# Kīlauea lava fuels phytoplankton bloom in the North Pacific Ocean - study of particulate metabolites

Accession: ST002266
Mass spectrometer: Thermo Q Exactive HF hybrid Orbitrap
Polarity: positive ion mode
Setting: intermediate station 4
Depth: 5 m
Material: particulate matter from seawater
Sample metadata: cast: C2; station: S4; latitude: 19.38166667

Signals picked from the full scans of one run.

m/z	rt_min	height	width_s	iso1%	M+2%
120.0238	2.49	1.1e6	3	3	-
120.0238	2.54	1.1e6	5	-	-
158.0029	2.55	9.8e5	131	-	-
178.1339	2.61	2.7e6	6	12	-
120.0238	2.66	1.2e6	5	-	-
388.2542	2.79	1.8e6	5	17	2
120.0238	3.01	1.2e6	53	-	-
120.0238	3.57	9.6e5	8	3	-
432.2806	3.64	1.5e6	4	19	3
95.0497	3.74	1.5e6	11	-	-
217.1071	3.75	1.0e6	4	10	-
199.9880	3.78	1.0e6	173	-	-
199.9881	3.93	9.6e5	2	-	-
95.0497	3.95	1.3e6	6	-	-
199.9880	3.97	9.7e5	3	-	-
199.9880	4.02	1.0e6	5	-	-
95.0496	4.07	1.1e6	2	-	-
476.3070	4.15	1.2e6	3	20	3
95.0497	4.15	1.1e6	6	-	-
199.9880	4.18	1.0e6	3	-	-
158.0029	4.19	1.0e6	68	-	-
199.9880	4.20	1.0e6	2	-	-
199.9880	4.23	1.0e6	9	-	-
383.1531	4.26	3.3e6	3	15	3
95.0496	4.31	1.1e6	6	-	-
95.0496	4.35	1.1e6	1	-	-
95.0496	4.36	1.0e6	2	-	-
199.9880	4.38	1.0e6	3	-	-
199.9880	4.44	1.0e6	2	-	-
199.9880	4.47	1.0e6	1	-	-
199.9880	4.51	1.1e6	3	-	-
199.9880	4.57	1.1e6	10	-	-
95.0497	4.66	1.2e6	6	-	-
158.0029	4.66	9.9e5	20	-	-
118.0654	4.67	3.6e6	194	-	-
158.0029	4.76	9.7e5	231	-	-
95.0496	4.78	9.7e5	2	-	-
199.9880	4.79	1.1e6	177	-	-
118.0654	4.90	2.8e6	15	-	-
134.0904	4.96	1.5e6	4	9	7
181.1020	4.96	6.2e6	4	16	1
135.0966	4.96	1.0e6	4	12	-
118.0654	5.18	3.3e6	45	-	-
111.0206	5.92	1.1e6	4	-	-
442.2592	5.97	1.1e6	3	30	4
118.0654	6.13	3.4e6	56	-	-
143.0396	6.17	2.6e6	426	-	-
200.1466	6.51	1.4e6	61	-	-
167.0128	6.84	9.4e6	597	-	-
118.0654	7.29	5.7e6	33	-	-
97.9918	7.29	3.8e6	649	-	-
188.0618	7.29	2.6e6	17	18	-
164.0669	7.35	1.6e6	573	13	14
246.2429	7.66	2.4e6	21	-	-
199.9880	7.66	9.8e5	88	-	-
111.0207	7.84	1.1e6	2	-	-
111.0206	7.85	9.7e5	6	-	-
255.1592	7.93	1.4e6	3	14	-
226.1802	7.97	2.4e6	3	13	-
244.1909	7.97	2.0e6	3	12	-
111.0206	8.28	1.3e6	9	-	-
182.1361	8.31	1.1e6	26	9	-
111.0206	8.31	1.1e6	3	-	-
123.0406	8.50	1.3e6	4	2	-
123.0406	8.64	1.3e6	8	-	-
123.0406	8.72	1.3e6	8	-	-
154.9902	8.73	2.5e7	2	4	5
182.9852	8.73	5.2e6	2	5	4
196.0169	8.73	4.3e6	2	6	5
213.9830	8.73	3.7e6	2	6	33
172.9564	8.73	2.7e6	3	4	31
152.9950	8.73	1.6e6	2	4	-
131.5336	8.73	1.3e6	2	-	-
139.9879	8.73	1.0e6	2	-	-
110.0204	8.74	3.2e7	5	-	-
102.0343	8.74	2.3e7	541	-	-
110.5220	8.74	2.8e6	5	-	-
111.0206	8.74	2.5e6	5	-	-
113.9640	8.74	2.3e6	2	2	5
98.5125	8.74	2.0e6	5	-	-
109.0228	8.74	1.9e6	6	-	-
111.0208	8.83	1.0e6	2	-	-
111.0206	8.85	1.6e6	4	-	-
274.2742	8.89	9.8e5	4	17	-
295.1906	8.91	1.0e6	3	17	-
111.0206	8.96	1.7e6	4	-	-
314.1851	8.98	1.7e6	3	27	4
123.0406	8.99	1.2e6	9	4	-
111.0207	9.04	1.3e6	2	-	-
118.0654	9.06	2.8e6	4	-	-
274.2740	9.07	6.3e7	4	18	1
145.0353	9.07	2.0e6	533	-	-
208.0395	9.08	3.3e6	500	8	-
123.0406	9.08	1.1e6	2	-	-
111.0395	9.08	4.2e6	429	-	-
131.5337	9.09	1.3e6	9	-	-
112.0183	9.09	1.1e6	9	-	-
230.2480	9.10	2.2e6	4	15	-
111.0206	9.11	2.5e6	2	-	-
199.9880	9.11	9.8e5	21	-	-
102.5359	9.11	2.1e6	527	-	-
123.0406	9.11	1.1e6	7	-	-
111.0206	9.12	1.6e6	11	-	-
290.2691	9.25	9.8e5	4	16	-
139.0179	9.31	1.1e7	492	-	-
111.0206	9.39	1.1e6	5	-	-
111.0205	9.45	1.4e6	3	-	-
111.0206	9.47	1.3e6	2	-	-
415.2117	9.60	1.6e6	3	26	3
432.2385	9.60	1.1e6	3	24	4
123.0406	9.66	9.9e5	3	-	-
123.0406	9.78	9.7e5	8	13	-
111.0206	9.84	1.2e6	8	-	-
111.0206	9.87	1.3e6	2	-	-
123.0406	9.89	9.7e5	3	13	-
149.0234	10.09	1.1e6	3	8	-
180.0445	10.12	2.6e6	406	-	-
302.3055	10.16	1.5e6	3	17	-
277.1800	10.26	1.1e6	3	19	-
173.0302	10.30	1.1e6	469	-	-
122.5473	10.41	1.4e7	483	-	-
123.0490	10.45	1.6e6	473	-	-
313.1436	10.97	2.4e6	3	20	2
149.0234	10.97	1.4e6	4	8	-
111.0206	11.04	1.1e6	5	-	-
198.0107	11.53	2.3e6	511	-	-
270.2793	11.72	1.3e6	3	16	1
425.2876	11.91	1.1e6	3	25	4
111.0206	12.02	1.0e6	3	-	-
111.0206	12.58	1.1e6	3	-	-
111.0206	12.67	1.5e6	1	-	-
111.0206	12.91	1.0e6	4	-	-
111.0206	13.00	9.7e5	4	-	-
338.3419	13.10	1.0e6	3	21	2
111.0206	13.27	1.2e6	2	-	-
537.5359	14.44	1.6e6	4	34	6
118.0654	14.52	6.9e6	20	9	-
216.0855	14.52	1.2e6	17	10	-
171.1492	14.52	1.1e6	11	9	-
565.5671	14.79	1.3e6	4	39	8
610.1845	14.84	1.0e6	21	48	31
663.4541	14.91	1.2e6	3	48	12
94.0456	16.48	2.2e6	702	-	-
144.9822	17.95	2.0e7	609	4	45
